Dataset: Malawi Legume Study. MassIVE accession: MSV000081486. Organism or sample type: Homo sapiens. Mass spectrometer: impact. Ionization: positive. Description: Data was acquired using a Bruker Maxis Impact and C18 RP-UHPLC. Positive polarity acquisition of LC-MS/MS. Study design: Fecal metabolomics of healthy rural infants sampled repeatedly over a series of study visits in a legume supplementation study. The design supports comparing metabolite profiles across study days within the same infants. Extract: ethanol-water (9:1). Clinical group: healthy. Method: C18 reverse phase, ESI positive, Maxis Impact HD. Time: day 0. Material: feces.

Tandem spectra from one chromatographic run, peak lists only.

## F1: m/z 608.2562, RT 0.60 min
mz,intensity
97.028,7
116.041,6
121.065,10
127.039,9
138.052,12
150.091,7
168.051,7
168.072,13
180.110,6
204.088,8
205.088,10
274.094,6
282.134,73
283.134,13
300.129,7
303.857,8
407.478,6
422.106,6
442.067,8
444.195,19
446.211,7
459.563,7
468.488,11
480.012,6
489.068,6
514.061,7
522.069,12
535.691,8
545.509,8
560.442,6
587.268,7
590.238,34
591.260,13
600.712,6
601.252,11
608.258,100

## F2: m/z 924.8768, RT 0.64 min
mz,intensity
126.053,15
127.060,8
138.056,21
144.060,7
168.071,10
186.076,10
200.137,5
201.141,7
204.086,100
283.140,4
289.160,5
307.176,5
353.910,5
366.105,7
366.143,16
367.147,5
425.365,5
455.227,6
475.204,4
520.930,4
528.260,5
533.962,4
539.805,6
620.406,7
635.002,4
725.335,6
727.102,4
756.594,7
790.001,6
798.920,6
802.484,5
805.398,4
857.503,6
862.560,5
922.022,5
923.021,11

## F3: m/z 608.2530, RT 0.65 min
mz,intensity
75.044,6
115.038,6
117.051,9
121.063,33
127.042,9
142.995,7
145.044,7
150.091,7
162.056,6
171.048,7
193.021,6
205.067,6
246.124,11
265.122,6
279.012,7
282.045,7
282.132,78
282.171,7
295.368,6
307.173,6
364.046,8
370.001,8
412.012,7
421.138,9
428.193,7
444.194,22
452.005,8
455.031,8
513.036,6
530.729,10
545.156,7
590.011,6
590.238,37
591.245,12
593.247,6
608.260,100

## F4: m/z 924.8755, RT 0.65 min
mz,intensity
138.054,16
144.071,5
170.096,5
177.061,4
186.078,16
204.085,100
206.095,5
212.958,4
260.039,5
315.940,4
320.921,5
347.193,5
367.148,5
393.461,5
428.271,4
439.994,5
449.994,5
455.192,5
459.666,5
492.100,5
497.235,5
512.189,6
550.263,6
587.240,5
614.364,5
618.930,5
620.257,6
635.554,6
669.220,6
758.033,6
758.237,5
759.599,5
773.402,6
846.853,6
888.563,6
922.009,18

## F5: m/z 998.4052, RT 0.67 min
mz,intensity
98.059,8
126.053,23
127.038,8
138.057,45
139.062,10
144.063,10
185.091,14
186.074,39
187.081,14
201.143,10
204.056,8
204.087,100
205.087,8
228.134,15
329.186,11
336.174,9
337.190,10
347.214,9
359.176,10
366.142,22
370.921,8
379.290,10
401.031,8
407.168,12
497.054,8
543.235,11
626.802,11
665.102,8
683.258,15
706.435,9
711.008,11
714.323,9
783.119,8
857.614,12
963.408,8
972.338,12

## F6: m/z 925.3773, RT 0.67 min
mz,intensity
126.026,4
126.056,7
138.057,6
144.072,4
168.066,17
168.086,5
186.053,9
186.073,19
204.087,100
205.086,11
236.262,8
247.943,5
267.934,6
276.108,4
333.203,4
335.169,5
366.148,7
411.183,5
468.718,7
488.242,4
508.045,5
511.171,6
514.080,5
641.544,8
690.251,4
695.371,5
702.449,5
703.349,5
716.969,5
723.597,5
746.214,5
770.167,6
790.001,5
823.329,4
922.012,13
923.031,12

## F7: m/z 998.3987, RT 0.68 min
mz,intensity
126.056,37
138.056,16
181.055,7
186.076,25
201.144,13
204.086,100
205.092,13
224.141,11
225.089,7
228.135,15
284.161,8
291.159,7
308.148,7
316.106,9
347.182,8
366.146,21
376.000,7
400.467,7
403.109,10
408.084,7
440.060,7
515.260,7
528.163,7
638.158,11
658.176,8
666.952,7
675.152,9
689.869,7
690.232,10
705.047,9
714.527,7
745.579,7
771.617,7
900.419,7
962.475,7
995.310,7

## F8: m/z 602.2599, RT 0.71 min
mz,intensity
75.044,22
86.098,7
131.063,7
132.105,13
144.098,16
151.037,6
166.052,6
170.119,9
186.072,9
205.092,9
230.138,21
231.140,6
233.152,16
248.153,25
258.135,37
258.989,8
259.142,9
276.145,100
277.146,22
367.142,5
372.983,5
381.440,7
381.882,5
436.797,6
437.227,7
438.199,50
439.193,12
495.142,8
516.345,7
521.566,6
521.865,6
536.221,10
581.109,7
584.260,90
585.259,31
586.250,6

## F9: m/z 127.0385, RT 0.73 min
mz,intensity
84.959,47
86.116,5
86.954,7
99.003,7
127.037,100

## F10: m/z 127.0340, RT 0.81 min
mz,intensity
84.047,15
84.960,100
102.968,20
105.067,15
109.027,26

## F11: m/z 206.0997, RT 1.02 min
mz,intensity
118.062,5
132.086,5
143.072,3
144.080,16
146.061,27
159.087,4
188.043,3
188.071,100
189.071,12

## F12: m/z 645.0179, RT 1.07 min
mz,intensity
125.029,60
204.089,40
235.085,62
278.151,48
304.907,43
308.023,45
328.836,52
358.117,100
368.113,60
380.862,45
381.259,52
419.782,40
422.237,48
425.985,57
428.038,67
428.306,45
441.487,57
471.035,40
475.904,48
475.952,57
483.833,71
485.876,67
486.483,45
488.844,40
501.158,38
507.621,69
529.544,95
537.870,38
548.727,45
556.533,67
556.750,45
572.995,38
578.833,40
592.438,71
616.853,45

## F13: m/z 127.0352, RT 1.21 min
mz,intensity
81.032,5
82.065,5
84.960,26
109.026,3
120.982,11
122.924,3
127.039,100

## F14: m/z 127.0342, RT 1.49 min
mz,intensity
84.958,54
102.969,15
120.982,7
127.038,100

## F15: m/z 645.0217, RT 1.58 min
mz,intensity
90.975,100
157.075,85
186.072,62
222.058,97
236.207,76
244.078,94
304.897,47
337.107,65
347.399,91
354.689,88
391.082,79
392.926,71
403.421,79
406.102,94
428.884,65
437.072,76
457.930,53
478.877,100
497.268,74
501.946,82
503.885,59
523.443,47
530.227,50
541.455,53
567.893,50
592.277,50
612.333,62
619.674,65
622.016,47

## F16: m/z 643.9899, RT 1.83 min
mz,intensity
133.051,53
212.101,51
241.115,36
260.916,49
325.669,43
335.984,60
355.011,64
365.162,49
429.926,55
436.086,45
442.768,38
442.868,38
447.197,38
458.464,36
471.234,49
474.191,34
486.189,38
487.157,38
493.986,45
494.730,53
495.657,66
506.419,43
511.014,34
511.475,47
520.718,100
559.640,51
564.771,57
577.075,68
593.420,64
630.643,81

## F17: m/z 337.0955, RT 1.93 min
mz,intensity
84.043,51
116.071,41
131.067,68
136.993,39
138.133,49
140.068,63
167.974,66
177.016,100
200.018,63
208.045,54
212.024,51
215.039,49
220.743,80
223.078,68
244.010,49
249.096,59
249.726,63
255.066,61
292.032,76
308.100,39
333.894,59
335.220,63

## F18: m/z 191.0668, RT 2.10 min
mz,intensity
110.071,29
125.941,23
131.974,26
134.057,22
150.096,37
160.895,38
168.008,28
168.974,27
175.085,19
176.082,23
177.049,49
179.109,26
191.065,100

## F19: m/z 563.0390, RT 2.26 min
mz,intensity
109.046,7
137.075,10
144.066,8
197.024,7
201.066,7
205.090,6
213.115,8
224.955,7
271.031,8
288.116,7
293.016,100
294.015,16
310.947,7
311.016,10
329.192,7
331.932,7
338.864,7
348.003,7
356.982,8
361.084,10
375.898,6
410.270,6
411.284,9
453.713,9
460.985,7
471.038,6
490.981,6
494.972,7
527.268,9
530.551,6
542.945,7
545.254,7
550.252,8
554.778,9
554.886,7
560.278,8

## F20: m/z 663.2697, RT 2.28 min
mz,intensity
190.086,5
204.058,9
219.197,7
228.120,5
269.059,5
275.886,7
278.967,5
297.027,6
318.853,6
337.224,4
343.129,100
344.088,4
344.135,20
345.085,5
345.124,6
391.021,4
399.952,10
431.447,5
452.950,6
461.325,7
474.787,6
476.960,5
490.464,5
511.674,5
516.460,5
533.047,6
537.366,7
548.930,7
561.695,6
562.433,5
576.648,5
616.901,5
622.031,9
635.095,5
656.255,5
659.340,7

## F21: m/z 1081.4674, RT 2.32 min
mz,intensity
86.097,11
111.047,10
116.069,13
130.059,9
138.057,8
186.077,39
188.084,9
204.088,93
205.096,23
296.125,10
342.128,15
366.134,48
367.147,15
455.211,100
456.213,13
458.905,9
464.080,8
469.075,8
512.200,43
570.268,35
571.269,9
599.098,12
599.213,9
660.289,8
680.905,8
689.933,8
752.699,9
773.363,36
820.346,9
856.541,10
891.929,10
935.418,79
936.311,11
936.420,31
937.403,9
966.669,8

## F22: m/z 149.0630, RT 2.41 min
mz,intensity
77.045,9
99.001,8
105.034,9
117.016,10
118.004,9
122.019,15
126.997,10
132.003,5
133.006,9
134.992,9
135.042,7
147.040,10
149.060,100

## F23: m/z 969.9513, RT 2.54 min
mz,intensity
75.046,10
138.054,51
144.064,13
151.038,9
168.063,36
186.076,15
204.089,100
205.099,14
216.106,10
234.108,11
274.093,80
292.103,33
307.005,9
330.177,9
366.145,68
367.175,12
376.042,10
422.813,9
454.152,13
465.217,10
512.208,15
528.270,18
538.368,14
545.291,70
546.302,23
605.792,10
627.000,9
670.344,18
675.516,10
743.862,14
762.649,12
771.463,15
772.474,29
795.046,10
887.200,10
897.428,17

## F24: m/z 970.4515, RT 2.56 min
mz,intensity
126.056,11
138.054,42
168.068,62
181.098,9
186.080,42
187.080,19
193.876,9
197.044,23
199.108,13
199.195,8
204.088,100
216.100,13
217.087,11
256.083,11
274.095,53
275.090,12
287.017,9
292.105,41
294.185,16
312.190,8
329.183,8
366.109,11
366.143,87
389.136,8
425.270,8
426.234,9
454.169,10
512.209,49
513.195,14
545.298,41
546.306,19
670.844,12
743.385,13
771.458,40
772.473,16
897.409,8

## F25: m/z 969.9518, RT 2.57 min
mz,intensity
75.045,11
126.057,14
138.055,31
139.060,10
144.065,20
167.035,11
168.068,67
170.066,11
171.114,14
181.097,11
186.078,28
199.180,13
204.087,87
214.072,15
232.086,14
234.110,14
274.094,69
275.101,14
292.107,79
294.185,15
366.143,100
367.143,15
368.148,11
427.231,14
454.158,25
512.205,60
513.206,20
520.357,14
545.299,54
546.306,18
547.293,11
751.374,9
771.469,38
895.978,10
896.937,10
897.440,13

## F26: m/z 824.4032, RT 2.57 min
mz,intensity
75.044,7
126.054,11
138.055,97
139.062,6
144.068,13
168.068,54
171.115,15
181.102,20
186.080,16
199.106,14
204.086,100
205.091,7
218.090,9
229.127,8
294.185,19
366.142,62
367.146,9
381.224,7
425.276,9
426.235,9
436.440,7
511.376,10
512.207,29
513.217,10
520.361,9
528.264,14
545.301,37
546.309,12
547.297,9
589.319,8
670.851,15
736.422,7
751.373,9
753.810,12
771.446,19
771.496,9

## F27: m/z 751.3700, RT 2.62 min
mz,intensity
86.100,7
95.903,7
126.054,52
127.040,7
138.055,90
144.064,22
168.066,83
171.114,9
178.132,7
181.094,11
186.075,30
187.137,8
199.108,13
199.180,7
204.087,76
307.214,7
312.195,19
334.387,8
352.931,7
366.138,100
367.143,44
426.240,11
430.124,7
435.264,7
527.288,9
528.262,8
545.295,79
546.292,11
547.298,7
622.079,12
641.346,7
652.404,10
670.342,16
670.835,7
671.844,9
727.979,7

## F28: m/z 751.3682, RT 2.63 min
mz,intensity
126.055,7
138.055,53
139.061,3
144.064,9
168.067,44
169.067,6
171.113,5
181.098,23
186.077,16
187.144,6
199.108,9
199.185,4
204.087,60
205.089,5
217.082,5
227.175,3
228.132,4
234.108,4
284.196,3
294.183,4
312.189,4
366.139,100
367.143,11
368.139,4
410.054,4
426.233,6
510.257,4
527.274,4
528.288,3
545.294,36
546.292,16
589.321,12
670.348,15
670.856,5
731.268,4
751.369,7

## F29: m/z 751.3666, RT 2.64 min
mz,intensity
126.056,5
137.861,4
138.053,42
168.065,51
169.073,4
171.115,3
172.115,5
181.097,10
186.075,11
187.074,4
187.145,4
188.142,4
199.107,18
199.184,8
201.960,4
204.086,67
205.093,6
216.096,7
227.176,4
234.109,5
294.181,6
366.139,100
367.138,22
368.152,5
426.242,7
521.358,4
528.262,4
539.191,3
544.049,4
545.291,29
546.291,11
589.322,5
670.342,6
670.847,8
671.854,5
751.365,10

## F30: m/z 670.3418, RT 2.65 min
mz,intensity
91.039,7
126.053,13
138.055,13
144.068,11
168.073,7
181.097,5
186.080,6
187.146,6
199.182,10
204.086,100
205.091,12
235.917,6
295.179,6
340.822,6
366.129,7
406.074,7
426.231,5
432.884,8
452.022,7
460.543,6
485.412,5
486.658,6
488.780,6
522.379,6
529.272,6
539.994,9
545.291,21
545.881,6
546.081,6
546.293,5
563.540,6
570.139,5
589.268,5
601.550,6
605.914,5
667.236,5

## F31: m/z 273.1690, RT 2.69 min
mz,intensity
142.001,5
143.001,5
149.136,6
154.998,5
182.085,7
191.070,5
195.000,5
204.072,8
208.954,8
213.000,8
215.087,8
224.074,8
224.948,7
227.008,6
228.182,8
228.918,5
232.019,6
249.124,6
249.931,6
255.000,5
255.951,7
264.932,7
266.001,8
270.938,6
271.153,6
273.169,100

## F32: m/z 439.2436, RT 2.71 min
mz,intensity
86.094,10
107.965,5
112.108,5
119.046,8
129.137,5
136.991,5
138.058,5
147.045,100
148.047,6
149.045,8
203.216,5
204.102,74
205.107,23
212.176,5
232.055,5
265.151,5
274.192,13
274.993,5
275.171,14
292.168,9
292.201,68
293.205,24
295.194,5
299.150,5
311.914,6
329.292,6
329.389,5
334.120,7
351.179,5
361.408,6
373.005,6
375.692,5
382.437,5
396.840,6
413.201,5
439.243,26

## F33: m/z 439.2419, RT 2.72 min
mz,intensity
110.068,5
119.049,12
128.100,8
147.044,100
161.109,5
166.085,5
171.108,7
180.985,6
185.057,5
201.051,10
204.068,5
204.100,84
205.111,13
221.111,7
235.156,7
248.049,6
257.893,6
258.977,5
275.178,26
280.978,6
292.201,60
293.216,6
294.218,6
299.859,6
308.079,9
315.950,6
317.994,5
322.915,7
323.083,7
323.178,5
361.971,5
375.251,8
385.816,6
399.453,6
437.102,7
439.236,37

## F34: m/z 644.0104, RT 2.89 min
mz,intensity
121.027,11
189.098,10
203.049,10
204.090,9
250.934,9
257.911,8
259.130,9
317.163,7
345.105,10
366.129,11
370.871,7
376.201,7
380.842,9
386.197,11
405.174,12
417.237,8
445.853,8
446.847,8
461.250,9
478.413,8
493.839,9
503.376,10
513.895,8
520.357,13
530.732,12
544.210,12
545.967,8
555.862,9
558.665,8
558.886,11
581.005,9
582.393,12
618.698,10
622.021,8
640.342,10
644.016,100

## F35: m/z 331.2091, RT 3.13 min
mz,intensity
105.043,7
109.028,5
124.081,7
149.060,25
159.007,6
173.094,8
186.943,6
193.974,6
195.050,7
212.091,7
212.907,5
216.150,10
217.038,4
225.071,5
233.125,7
249.067,14
255.124,4
260.943,9
268.871,6
276.907,6
279.045,7
286.931,6
287.129,9
288.963,5
289.108,7
292.117,8
297.125,5
301.124,5
306.051,6
310.870,6
329.199,21
331.210,100

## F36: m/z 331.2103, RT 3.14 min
mz,intensity
105.036,7
130.055,3
140.998,2
149.061,11
150.063,3
159.082,3
184.995,3
203.018,3
214.953,3
224.052,3
227.128,4
256.924,5
259.035,3
261.026,3
273.930,2
283.108,2
302.130,3
303.007,4
315.061,6
315.116,3
325.188,3
329.126,4
329.195,11
331.211,100

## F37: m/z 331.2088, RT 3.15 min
mz,intensity
90.977,2
97.066,2
127.037,2
136.073,2
143.000,2
148.049,2
149.058,12
152.068,2
163.083,1
168.035,2
177.080,1
182.082,2
205.047,2
220.873,3
230.167,2
233.127,1
237.910,2
239.035,2
249.114,2
251.957,2
255.113,3
263.066,2
265.192,2
267.940,2
276.982,2
298.072,2
301.121,2
312.990,2
315.132,2
315.805,1
324.989,2
325.089,2
326.942,2
327.173,2
329.193,14
331.208,100

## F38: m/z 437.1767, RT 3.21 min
mz,intensity
117.998,24
159.031,23
161.096,21
177.116,28
180.061,34
208.931,25
220.969,23
233.198,25
233.269,24
244.077,22
245.953,34
251.074,24
271.920,22
274.080,29
286.179,20
290.074,20
298.939,20
302.111,39
306.939,29
350.080,23
360.257,21
365.990,35
366.094,37
373.972,24
376.133,23
378.093,100
378.133,53
379.092,28
379.124,33
383.188,28
386.667,35
392.899,30
412.988,23
418.409,23
420.145,48
435.259,35

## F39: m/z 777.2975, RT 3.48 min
mz,intensity
138.056,6
158.011,7
219.121,9
227.066,6
228.141,6
233.079,7
315.066,10
323.124,11
329.065,9
399.493,6
402.454,6
412.823,6
428.828,6
459.184,7
463.188,100
464.192,19
477.235,7
506.258,10
513.156,12
515.082,6
553.287,6
562.821,7
571.622,7
576.766,10
581.087,6
584.108,6
594.938,7
635.304,7
639.116,6
658.926,6
670.871,7
677.525,11
695.859,9
699.699,9
708.064,6
712.391,6

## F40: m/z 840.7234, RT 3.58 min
mz,intensity
84.081,15
87.058,18
88.039,14
129.103,46
136.076,31
146.051,14
149.112,17
167.045,13
173.037,12
182.044,16
226.161,14
236.092,12
282.018,13
313.152,13
316.040,19
325.095,15
331.822,18
358.042,14
374.065,13
386.898,16
405.179,13
413.189,13
456.165,20
458.199,13
484.336,22
557.313,12
573.558,17
596.892,16
667.057,13
679.729,13
751.347,13
783.186,15
794.150,18
802.014,15
837.401,27
840.719,100
